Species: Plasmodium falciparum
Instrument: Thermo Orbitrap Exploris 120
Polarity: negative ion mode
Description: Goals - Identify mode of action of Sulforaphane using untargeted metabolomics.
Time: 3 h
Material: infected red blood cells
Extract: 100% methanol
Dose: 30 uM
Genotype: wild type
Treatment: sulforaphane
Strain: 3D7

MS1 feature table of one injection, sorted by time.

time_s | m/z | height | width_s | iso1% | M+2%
1073 | 835.534 | 7.2e4 | 7 | - | -
1074 | 91.040 | 1.6e5 | 191 | - | -
1074 | 224.166 | 1.5e5 | 18 | - | -
1074 | 244.985 | 1.2e5 | 7 | - | -
1074 | 306.077 | 1.1e5 | 23 | - | -
1074 | 655.320 | 1.1e5 | 14 | - | -
1074 | 811.533 | 8.1e4 | 7 | - | -
1074 | 355.187 | 8.0e4 | 15 | - | -
1074 | 661.422 | 7.7e4 | 7 | - | -
1074 | 777.481 | 7.0e4 | 10 | - | -
1074 | 275.935 | 6.8e4 | 9 | - | -
1075 | 580.284 | 4.1e5 | 10 | 28 | -
1075 | 336.898 | 3.9e5 | 12 | - | -
1075 | 479.181 | 3.5e5 | 13 | - | -
1075 | 267.109 | 2.4e5 | 26 | - | -
1075 | 207.139 | 2.0e5 | 15 | - | -
1075 | 276.932 | 1.7e5 | 15 | - | -
1075 | 294.135 | 1.6e5 | 7 | - | -
1075 | 198.954 | 1.5e5 | 22 | - | -
1075 | 396.865 | 1.3e5 | 8 | - | -
1075 | 853.452 | 1.2e5 | 9 | - | -
1075 | 529.127 | 1.2e5 | 15 | - | -
1075 | 330.050 | 1.2e5 | 7 | - | -
1075 | 229.208 | 1.0e5 | 4 | - | -
1075 | 235.134 | 9.3e4 | 11 | - | -
1075 | 579.289 | 9.0e4 | 9 | - | -
1075 | 543.143 | 9.0e4 | 14 | - | -
1075 | 278.184 | 8.6e4 | 6 | - | -
1075 | 377.142 | 7.8e4 | 14 | - | -
1075 | 185.082 | 7.6e4 | 29 | - | -
1075 | 143.035 | 7.3e4 | 20 | - | -
1075 | 356.898 | 6.9e4 | 5 | - | -
1076 | 76.970 | 7.1e5 | 13 | - | -
1076 | 185.155 | 1.6e5 | 9 | - | -
1076 | 535.290 | 1.4e5 | 12 | - | -
1076 | 253.145 | 1.4e5 | 22 | - | -
1076 | 176.936 | 1.4e5 | 21 | - | -
1076 | 82.279 | 1.4e5 | 6 | - | -
1076 | 579.242 | 1.2e5 | 11 | - | -
1076 | 258.921 | 1.2e5 | 9 | - | -
1076 | 366.035 | 7.9e4 | 17 | - | -
1076 | 836.543 | 7.7e4 | 11 | - | -
1077 | 96.977 | 3.4e5 | 11 | - | -
1077 | 760.554 | 1.2e5 | 6 | - | -
1077 | 200.088 | 1.1e5 | 13 | - | -
1077 | 335.902 | 1.0e5 | 12 | - | -
1077 | 225.124 | 9.4e4 | 24 | - | -
1077 | 207.150 | 8.8e4 | 11 | - | -
1077 | 96.985 | 8.6e4 | 11 | - | -
1077 | 711.258 | 8.6e4 | 7 | - | -
1078 | 95.980 | 5.1e5 | 10 | - | -
1078 | 495.323 | 4.1e5 | 29 | - | -
1078 | 531.255 | 3.6e5 | 9 | 29 | 99
1078 | 288.156 | 3.6e5 | 13 | - | -
1078 | 87.045 | 1.5e5 | 124 | - | -
1078 | 290.176 | 9.0e4 | 13 | - | -
1078 | 241.192 | 7.3e4 | 12 | - | -
1078 | 462.246 | 3.9e5 | 13 | - | -
1078 | 84.173 | 3.4e5 | 7 | - | -
1078 | 597.301 | 2.4e5 | 7 | - | -
1078 | 293.206 | 2.0e5 | 6 | - | -
1078 | 651.291 | 1.1e5 | 4 | - | -
1078 | 111.020 | 9.2e4 | 16 | - | -
1078 | 337.898 | 8.1e4 | 10 | - | -
1079 | 451.350 | 2.2e5 | 7 | - | -
1079 | 762.514 | 2.0e5 | 25 | - | -
1079 | 236.125 | 1.6e5 | 27 | - | -
1079 | 93.001 | 9.8e4 | 18 | - | -
1079 | 78.959 | 8.3e4 | 20 | - | -
1079 | 777.521 | 8.2e4 | 16 | - | -
1079 | 129.092 | 7.9e4 | 15 | - | -
1079 | 82.839 | 6.6e4 | 5 | - | -
1080 | 776.478 | 2.8e5 | 25 | - | -
1080 | 715.471 | 1.3e5 | 12 | - | -
1080 | 714.508 | 9.5e4 | 11 | - | -
1080 | 190.135 | 8.9e4 | 16 | - | -
1080 | 301.217 | 8.3e4 | 14 | - | -
1080 | 199.145 | 8.1e4 | 20 | - | -
1081 | 297.047 | 1.2e5 | 10 | - | -
1081 | 167.058 | 1.1e5 | 17 | - | -
1081 | 764.508 | 1.1e5 | 5 | - | -
1081 | 92.022 | 8.5e4 | 9 | - | -
1081 | 253.086 | 8.0e4 | 16 | - | -
1081 | 167.852 | 7.3e4 | 6 | - | -
1082 | 502.288 | 2.0e5 | 5 | - | -
1082 | 137.024 | 1.5e5 | 10 | - | -
1082 | 633.176 | 1.4e5 | 28 | - | -
1082 | 168.050 | 1.2e5 | 16 | - | -
1083 | 96.970 | 5.2e5 | 27 | - | -
1083 | 277.173 | 2.8e5 | 13 | - | -
1083 | 227.193 | 2.0e5 | 8 | - | -
1083 | 257.176 | 1.2e5 | 5 | - | -
1083 | 257.212 | 1.1e5 | 6 | - | -
1083 | 85.029 | 1.0e5 | 5 | - | -
1083 | 278.140 | 9.2e4 | 13 | - | -
1083 | 103.040 | 6.7e4 | 12 | - | -
1084 | 293.206 | 3.2e5 | 11 | - | -
1084 | 388.286 | 2.7e5 | 15 | - | -
1084 | 71.014 | 1.5e5 | 9 | - | -
1084 | 285.182 | 1.2e5 | 5 | - | -
